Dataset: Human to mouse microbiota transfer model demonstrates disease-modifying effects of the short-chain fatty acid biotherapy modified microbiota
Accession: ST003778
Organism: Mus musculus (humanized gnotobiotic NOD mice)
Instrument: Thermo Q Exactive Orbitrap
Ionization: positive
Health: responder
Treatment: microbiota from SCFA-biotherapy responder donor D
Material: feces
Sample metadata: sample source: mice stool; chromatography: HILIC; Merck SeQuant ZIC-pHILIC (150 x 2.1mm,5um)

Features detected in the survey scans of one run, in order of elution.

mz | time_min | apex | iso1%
162.0765 | 9.73 | 4.4e6 | -
270.1334 | 9.73 | 4.3e6 | -
203.1032 | 9.73 | 3.6e6 | -
240.0866 | 9.73 | 3.6e6 | -
231.1343 | 9.73 | 2.8e6 | -
330.2139 | 9.73 | 2.6e6 | -
249.0860 | 9.73 | 1.8e6 | -
181.0977 | 9.73 | 1.3e6 | -
250.1077 | 9.73 | 1.3e6 | -
344.1831 | 9.75 | 3.1e6 | -
236.1136 | 9.75 | 2.2e6 | -
525.2680 | 9.75 | 1.2e6 | -
219.1064 | 9.75 | 1.1e6 | -
134.0814 | 9.78 | 2.3e6 | -
217.0718 | 9.78 | 1.9e6 | -
358.1125 | 9.78 | 1.1e6 | -
138.0551 | 9.79 | 2.8e6 | -
168.0771 | 9.79 | 1.7e6 | -
355.1495 | 9.79 | 1.4e6 | -
421.1616 | 9.79 | 1.3e6 | -
211.1080 | 9.79 | 1.1e6 | -
212.1041 | 9.81 | 2.9e6 | -
202.0717 | 9.81 | 2.2e6 | -
259.0800 | 9.81 | 1.8e6 | -
377.1350 | 9.81 | 1.7e6 | -
279.1709 | 9.81 | 1.4e6 | -
153.0662 | 9.81 | 1.4e6 | -
260.0667 | 9.82 | 4.9e6 | -
314.1739 | 9.82 | 1.3e6 | -
178.0538 | 9.82 | 1.2e6 | -
178.0714 | 9.82 | 1.2e6 | -
341.2630 | 9.82 | 1.2e6 | -
415.1737 | 9.82 | 1.1e6 | -
314.1384 | 9.82 | 1.1e6 | -
113.0347 | 9.84 | 4.8e6 | -
291.1340 | 9.84 | 1.5e6 | -
293.1237 | 9.84 | 1.5e6 | -
653.3257 | 9.84 | 1.2e6 | -
318.1186 | 9.84 | 1.1e6 | -
154.0867 | 9.85 | 6.0e6 | -
196.1084 | 9.85 | 1.5e6 | -
187.0911 | 9.85 | 1.5e6 | -
410.1578 | 9.85 | 1.5e6 | -
341.1485 | 9.85 | 1.2e6 | -
237.1601 | 9.87 | 3.7e6 | -
209.0926 | 9.87 | 2.4e6 | -
294.0964 | 9.87 | 1.2e6 | -
227.1280 | 9.87 | 1.1e6 | -
171.1131 | 9.88 | 2.6e6 | -
103.0543 | 9.88 | 1.8e6 | -
131.0493 | 9.88 | 1.8e6 | -
309.1072 | 9.88 | 1.7e6 | -
118.0653 | 9.88 | 1.6e6 | -
392.1816 | 9.90 | 5.6e6 | 23
256.1401 | 9.90 | 4.8e6 | -
164.0745 | 9.90 | 3.7e6 | -
245.0771 | 9.90 | 3.6e6 | -
246.0980 | 9.90 | 3.3e6 | -
277.1173 | 9.90 | 2.9e6 | -
411.1766 | 9.90 | 1.3e6 | -
194.1024 | 9.90 | 1.2e6 | -
363.1552 | 9.90 | 1.2e6 | -
307.0965 | 9.90 | 1.2e6 | -
270.1095 | 9.91 | 4.7e6 | -
167.0823 | 9.91 | 3.8e6 | -
167.0377 | 9.91 | 3.7e6 | -
129.1049 | 9.91 | 3.4e6 | -
161.0924 | 9.91 | 3.0e6 | -
389.2400 | 9.91 | 2.2e6 | -
383.1817 | 9.91 | 1.8e6 | -
209.1286 | 9.91 | 1.4e6 | -
232.1297 | 9.93 | 2.2e6 | -
179.0821 | 9.93 | 1.2e6 | -
440.1761 | 9.93 | 1.2e6 | -
439.1723 | 9.93 | 1.2e6 | -
150.0764 | 9.93 | 1.2e6 | -
126.0663 | 9.95 | 2.7e6 | -
532.1453 | 9.95 | 1.3e6 | -
199.0803 | 9.95 | 1.2e6 | -
414.1395 | 9.96 | 1.8e6 | -
149.0601 | 9.96 | 1.6e6 | -
332.1708 | 9.96 | 1.4e6 | -
354.1669 | 9.96 | 1.4e6 | -
218.1222 | 9.96 | 1.3e6 | -
257.1247 | 9.96 | 1.2e6 | -
384.1781 | 9.96 | 1.1e6 | -
309.1808 | 9.98 | 3.4e6 | -
196.0609 | 9.98 | 2.4e6 | -
274.1652 | 9.98 | 1.5e6 | -
306.1333 | 9.98 | 1.2e6 | -
329.1690 | 9.98 | 1.2e6 | -
426.2242 | 9.99 | 3.3e6 | 28
269.1380 | 9.99 | 1.8e6 | -
267.0969 | 9.99 | 1.5e6 | -
379.1929 | 9.99 | 1.3e6 | -
554.2028 | 9.99 | 1.3e6 | -
371.1461 | 9.99 | 1.2e6 | -
358.1622 | 10.01 | 2.9e6 | -
450.1613 | 10.01 | 2.5e6 | -
208.0831 | 10.01 | 2.0e6 | -
229.1438 | 10.01 | 1.9e6 | -
247.1544 | 10.01 | 1.6e6 | -
263.1026 | 10.01 | 1.4e6 | -
190.0981 | 10.02 | 6.0e6 | -
204.0510 | 10.02 | 2.7e6 | -
204.1135 | 10.02 | 1.5e6 | -
399.1768 | 10.02 | 1.4e6 | -
291.1195 | 10.02 | 1.4e6 | -
349.1406 | 10.02 | 1.4e6 | -
211.1335 | 10.02 | 1.4e6 | -
341.1333 | 10.02 | 1.3e6 | -
277.1399 | 10.02 | 1.1e6 | -
266.1250 | 10.02 | 1.1e6 | -
541.3395 | 10.04 | 3.3e6 | -
329.1340 | 10.04 | 3.0e6 | -
389.1232 | 10.04 | 2.2e6 | -
175.1233 | 10.05 | 2.4e6 | -
127.0391 | 10.05 | 2.4e6 | -
302.1238 | 10.07 | 2.2e6 | -
359.1040 | 10.07 | 1.3e6 | -
359.2657 | 10.07 | 1.1e6 | -
183.0770 | 10.08 | 2.4e6 | -
193.0976 | 10.08 | 2.2e6 | -
191.1030 | 10.08 | 1.8e6 | -
514.1612 | 10.08 | 1.1e6 | -
296.1343 | 10.10 | 5.0e6 | -
304.1649 | 10.10 | 3.3e6 | -
294.1198 | 10.10 | 3.2e6 | -
282.1332 | 10.10 | 2.4e6 | -
335.0956 | 10.10 | 1.8e6 | -
326.1228 | 10.10 | 1.4e6 | -
280.1043 | 10.10 | 1.3e6 | -
255.1084 | 10.10 | 1.3e6 | -
260.1495 | 10.11 | 5.7e6 | -
281.1116 | 10.11 | 5.6e6 | -
186.1129 | 10.11 | 3.7e6 | -
137.0272 | 10.11 | 2.9e6 | -
199.1081 | 10.11 | 2.8e6 | -
282.0985 | 10.11 | 1.8e6 | -
230.9938 | 10.11 | 1.6e6 | -
261.1084 | 10.11 | 1.1e6 | -
300.1577 | 10.11 | 1.1e6 | -
366.2023 | 10.11 | 1.1e6 | -
497.1348 | 10.13 | 3.6e6 | -
366.1398 | 10.13 | 3.1e6 | -
276.1079 | 10.13 | 2.1e6 | -
452.1646 | 10.13 | 1.5e6 | -
129.0548 | 10.13 | 1.4e6 | -
137.0637 | 10.13 | 1.2e6 | -
230.0836 | 10.13 | 1.1e6 | -
114.0664 | 10.14 | 5.3e6 | -
195.0881 | 10.14 | 3.7e6 | -
200.1287 | 10.14 | 2.9e6 | -
172.1085 | 10.14 | 1.7e6 | -
273.0846 | 10.14 | 1.5e6 | -
234.0878 | 10.14 | 1.2e6 | -
543.2228 | 10.14 | 1.1e6 | -
353.1344 | 10.14 | 1.1e6 | -
256.1295 | 10.16 | 3.1e6 | -
119.0355 | 10.16 | 1.1e6 | -
247.0801 | 10.17 | 1.6e6 | -
268.0811 | 10.17 | 1.4e6 | -
306.1551 | 10.17 | 1.4e6 | -
542.3426 | 10.17 | 1.1e6 | -
337.1390 | 10.19 | 3.5e6 | -
138.0432 | 10.19 | 3.3e6 | -
308.1353 | 10.19 | 2.7e6 | -
201.1239 | 10.19 | 1.5e6 | -
333.1425 | 10.19 | 1.1e6 | -
305.1709 | 10.20 | 2.9e6 | -
226.1186 | 10.20 | 1.7e6 | -
112.0363 | 10.20 | 1.6e6 | -
197.1011 | 10.20 | 1.4e6 | -
566.1590 | 10.20 | 1.2e6 | -
340.1240 | 10.20 | 1.1e6 | -
314.1595 | 10.22 | 3.4e6 | -
216.1345 | 10.22 | 1.6e6 | -
352.1517 | 10.22 | 1.6e6 | -
250.0805 | 10.23 | 5.9e6 | -
113.0479 | 10.23 | 3.0e6 | -
112.0587 | 10.23 | 2.0e6 | -
350.1827 | 10.23 | 1.3e6 | -
112.0577 | 10.23 | 1.3e6 | -
117.0548 | 10.23 | 1.2e6 | -
322.1402 | 10.23 | 1.2e6 | -
362.1072 | 10.25 | 4.6e6 | -
204.0549 | 10.25 | 2.8e6 | -
430.1827 | 10.25 | 2.1e6 | -
454.1939 | 10.25 | 1.6e6 | -
565.1559 | 10.26 | 2.8e6 | -
319.1511 | 10.26 | 2.2e6 | -
541.1563 | 10.26 | 1.8e6 | -
308.1127 | 10.26 | 1.3e6 | -
296.1495 | 10.28 | 5.8e6 | -
453.1601 | 10.28 | 5.3e6 | 26
231.0976 | 10.28 | 2.7e6 | -
572.1509 | 10.28 | 1.8e6 | -
192.1236 | 10.28 | 1.5e6 | -
184.1085 | 10.28 | 1.2e6 | -
237.1599 | 10.28 | 1.2e6 | -
